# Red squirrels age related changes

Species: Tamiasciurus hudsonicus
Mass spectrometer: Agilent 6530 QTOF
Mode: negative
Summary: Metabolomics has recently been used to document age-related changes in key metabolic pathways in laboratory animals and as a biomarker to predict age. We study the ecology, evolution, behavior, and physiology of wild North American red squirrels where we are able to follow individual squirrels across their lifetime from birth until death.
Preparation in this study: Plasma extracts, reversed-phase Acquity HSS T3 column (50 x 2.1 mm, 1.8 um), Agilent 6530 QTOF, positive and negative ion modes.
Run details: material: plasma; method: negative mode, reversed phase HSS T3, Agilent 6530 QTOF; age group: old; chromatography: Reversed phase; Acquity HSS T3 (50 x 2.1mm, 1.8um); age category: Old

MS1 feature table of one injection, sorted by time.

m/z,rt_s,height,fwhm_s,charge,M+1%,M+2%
509.278,1265,2.2e3,4,-,-,-
265.148,1265,1.9e3,12,-,-,-
473.276,1266,1.1e4,3,1,27,-
413.251,1266,2.1e3,4,1,27,-
503.322,1266,1.9e3,5,1,34,-
971.718,1269,3.7e3,4,-,-,-
971.605,1269,2.5e3,4,3,113,-
971.825,1269,4.0e3,5,-,-,-
969.045,1270,2.6e3,5,-,-,-
972.157,1270,2.0e3,5,-,-,-
968.716,1270,3.7e3,5,-,-,-
968.607,1271,3.1e3,4,3,103,-
968.498,1271,2.3e3,3,3,157,-
399.239,1272,8.0e3,6,1,27,7
250.145,1274,4.7e3,4,1,18,-
317.213,1274,2.2e3,6,1,26,-
309.206,1274,7.9e3,4,1,24,-
593.370,1276,5.1e3,5,1,39,25
452.281,1276,2.1e3,4,1,43,-
355.248,1276,1.9e3,5,-,-,-
621.364,1277,2.4e3,5,1,37,-
584.357,1277,6.7e3,4,1,34,9
241.181,1277,2.3e3,4,-,-,-
351.230,1278,6.7e3,4,1,22,40
383.241,1278,2.3e3,4,-,-,-
307.190,1278,1.8e3,3,-,-,-
387.311,1279,8.9e3,4,1,24,-
423.288,1279,3.1e3,3,-,-,-
293.212,1279,6.4e3,4,1,26,-
269.212,1281,4.7e3,4,1,21,-
343.249,1281,2.9e3,6,1,25,-
609.202,1281,1.7e3,4,1,53,-
389.270,1281,1.1e4,4,1,26,-
577.265,1281,3.9e3,4,1,33,-
560.300,1284,1.7e3,5,-,-,-
512.300,1285,8.7e3,4,1,28,-
536.300,1285,5.3e3,4,1,33,-
174.955,1285,5.2e3,33,-,-,-
458.312,1285,3.1e3,6,1,44,11
487.265,1286,2.7e3,13,-,-,-
593.370,1287,9.4e3,4,1,39,-
269.212,1287,4.5e3,4,-,-,-
551.322,1287,1.9e3,8,1,47,-
267.195,1287,4.6e3,5,1,25,-
339.215,1288,2.3e3,6,1,29,-
373.259,1288,2.0e3,4,1,26,-
501.301,1289,2.8e3,4,-,-,-
595.383,1290,3.5e3,7,1,34,14
423.274,1291,4.9e3,4,1,22,-
637.363,1291,3.9e3,5,1,41,-
579.280,1291,3.3e3,4,1,36,-
288.620,1292,3.6e3,36,-,-,-
387.239,1292,6.2e3,5,1,22,-
283.228,1292,5.1e3,4,1,27,-
311.222,1292,3.0e3,12,-,-,-
396.198,1292,1.7e3,7,2,43,-
505.339,1293,3.7e3,3,1,27,-
569.286,1293,3.0e3,3,1,36,19
377.705,1293,2.2e3,7,-,-,-
276.160,1293,1.7e3,4,-,-,-
377.264,1293,4.6e3,6,-,-,-
383.187,1293,3.3e3,4,1,27,-
461.276,1293,2.0e3,4,-,-,-
753.908,1294,6.9e3,4,-,-,-
475.290,1294,3.5e3,3,-,-,-
410.194,1294,6.7e3,7,2,43,-
269.213,1294,4.7e3,4,1,17,-
405.184,1294,2.2e3,8,-,-,-
843.376,1295,2.0e3,7,1,48,-
311.217,1295,1.9e3,5,-,-,-
243.196,1295,5.2e3,4,1,19,-
479.269,1295,4.1e3,4,1,49,-
487.270,1295,1.9e3,5,-,-,-
363.215,1296,1.0e4,4,1,23,-
477.321,1296,5.6e3,4,1,33,-
467.297,1296,5.1e3,3,1,27,-
569.405,1296,3.4e3,4,1,56,-
353.189,1296,3.1e3,4,-,-,-
431.203,1296,2.7e3,4,1,21,-
294.215,1296,2.4e3,7,-,-,-
329.192,1297,1.9e3,4,-,-,-
555.426,1298,5.6e3,4,1,41,-
502.272,1299,1.2e4,3,1,24,32
580.287,1299,6.0e3,3,1,31,12
570.258,1299,2.4e3,4,-,-,-
648.275,1299,1.8e3,4,-,-,-
494.289,1299,3.7e3,4,-,-,-
762.529,1299,1.9e3,4,1,58,-
484.305,1300,1.2e4,4,-,-,-
525.343,1300,5.7e3,3,1,32,-
515.314,1300,3.6e3,4,-,-,-
459.367,1300,2.3e3,3,-,-,-
475.291,1300,8.0e3,5,1,37,-
299.223,1301,7.0e3,3,1,18,-
341.241,1301,2.3e3,4,-,-,-
378.266,1301,1.8e3,5,-,-,-
461.256,1301,5.4e3,4,1,33,-
271.228,1302,9.5e3,4,1,16,-
443.227,1302,4.0e3,4,-,-,-
431.279,1302,2.2e3,9,-,-,-
892.555,1302,7.6e3,3,1,54,20
313.236,1302,7.3e3,4,1,18,12
994.568,1302,2.5e3,3,1,51,28
319.225,1302,2.4e3,4,-,-,-
317.213,1302,2.0e3,6,1,32,-
333.205,1303,8.9e3,4,1,21,-
634.246,1303,5.7e3,4,1,37,21
377.266,1303,5.5e3,15,-,-,-
812.545,1303,5.2e3,3,1,53,-
620.275,1303,5.1e3,5,1,32,38
698.290,1303,4.4e3,5,1,36,-
648.263,1303,4.3e3,4,1,36,-
502.293,1303,3.6e3,3,-,-,-
814.479,1303,2.8e3,4,1,51,-
692.271,1303,2.2e3,4,1,50,-
395.163,1303,2.0e3,3,-,-,-
688.263,1303,1.7e3,5,-,-,-
269.212,1303,4.2e3,4,-,-,-
277.145,1304,1.1e4,3,1,20,-
467.305,1304,2.8e3,5,1,27,-
794.455,1304,1.7e3,5,1,51,-
535.327,1304,2.7e3,4,-,-,-
403.247,1304,1.8e3,4,-,-,-
223.170,1305,4.1e3,4,-,-,-
389.210,1305,3.3e3,6,-,-,-
991.580,1305,2.5e3,3,1,53,22
611.381,1305,1.9e3,5,1,41,-
199.170,1305,1.8e3,4,-,-,-
401.233,1305,9.6e3,3,1,21,-
542.252,1305,3.1e3,3,-,-,-
144.923,1306,7.4e3,16,-,-,-
248.961,1306,1.9e3,18,-,-,-
538.316,1306,9.5e3,5,1,33,13
487.322,1306,3.9e3,3,-,-,-
389.710,1306,1.7e3,5,-,-,-
479.259,1306,1.7e3,4,-,-,-
545.237,1307,2.0e3,5,1,39,-
396.215,1307,1.7e3,5,-,-,-
528.282,1307,2.1e3,4,-,-,-
553.409,1308,3.1e3,3,-,-,-
783.580,1308,8.1e3,3,1,53,-
449.247,1308,6.1e3,3,-,-,-
527.265,1308,2.5e3,3,-,-,-
805.559,1308,2.2e3,3,-,-,-
369.235,1308,1.9e3,14,-,-,-
689.535,1309,6.2e3,3,1,47,13
711.514,1309,3.2e3,3,1,44,-
469.314,1309,2.6e3,4,1,30,-
771.534,1309,1.8e3,2,-,-,-
555.426,1309,9.6e3,4,1,38,-
134.893,1309,3.5e3,35,-,-,-
405.274,1309,2.9e3,3,-,-,-
431.311,1309,2.8e3,6,1,37,-
416.146,1309,2.4e3,3,-,-,-
478.167,1309,1.8e3,2,-,-,-
436.202,1309,1.7e3,2,-,-,-
355.204,1310,8.7e3,3,1,19,-
586.315,1310,5.8e3,3,-,-,-
623.379,1310,5.2e3,4,1,34,-
446.230,1310,4.1e3,3,-,-,-
329.127,1310,4.1e3,3,-,-,-
433.221,1310,3.4e3,4,1,29,-
117.929,1310,1.9e3,27,-,-,-
398.172,1310,1.9e3,4,-,-,-
381.253,1310,1.8e3,4,-,-,-
215.033,1310,1.8e3,12,-,-,-
771.422,1310,1.8e3,4,1,69,-
593.367,1310,1.8e3,3,-,-,-
318.070,1310,1.1e4,3,-,-,-
908.603,1310,8.5e3,4,1,63,23
335.146,1310,8.4e3,2,-,-,-
489.316,1310,6.3e3,2,-,-,-
579.422,1310,5.8e3,3,-,-,-
257.129,1310,5.5e3,3,-,-,-
380.168,1310,5.5e3,4,-,-,-
337.237,1310,5.3e3,3,1,28,-
519.403,1310,5.2e3,4,1,32,-
550.313,1310,4.4e3,3,-,-,-
320.068,1310,3.9e3,3,-,-,-
387.213,1310,2.8e3,4,-,-,-
551.303,1310,2.6e3,2,-,-,-
309.171,1310,2.3e3,3,-,-,-
587.345,1310,2.0e3,3,-,-,-
465.317,1310,1.7e3,2,-,-,-
895.559,1311,9.7e3,3,1,48,19
399.347,1311,7.8e3,3,1,32,-
620.277,1311,5.3e3,7,-,-,-
784.479,1311,5.0e3,3,-,-,-
622.273,1311,2.3e3,7,-,-,-
621.288,1311,2.0e3,3,-,-,-
836.546,1311,1.9e3,3,-,-,-
387.271,1311,1.8e3,4,-,-,-
501.277,1311,9.6e3,3,-,-,-
347.103,1311,4.5e3,4,1,22,42
698.291,1311,4.1e3,7,1,42,12
753.515,1311,3.8e3,3,1,55,48
283.228,1311,3.5e3,6,-,-,-
812.545,1311,3.3e3,5,1,62,-
179.056,1311,2.7e3,9,-,-,-
331.214,1311,2.6e3,3,-,-,-
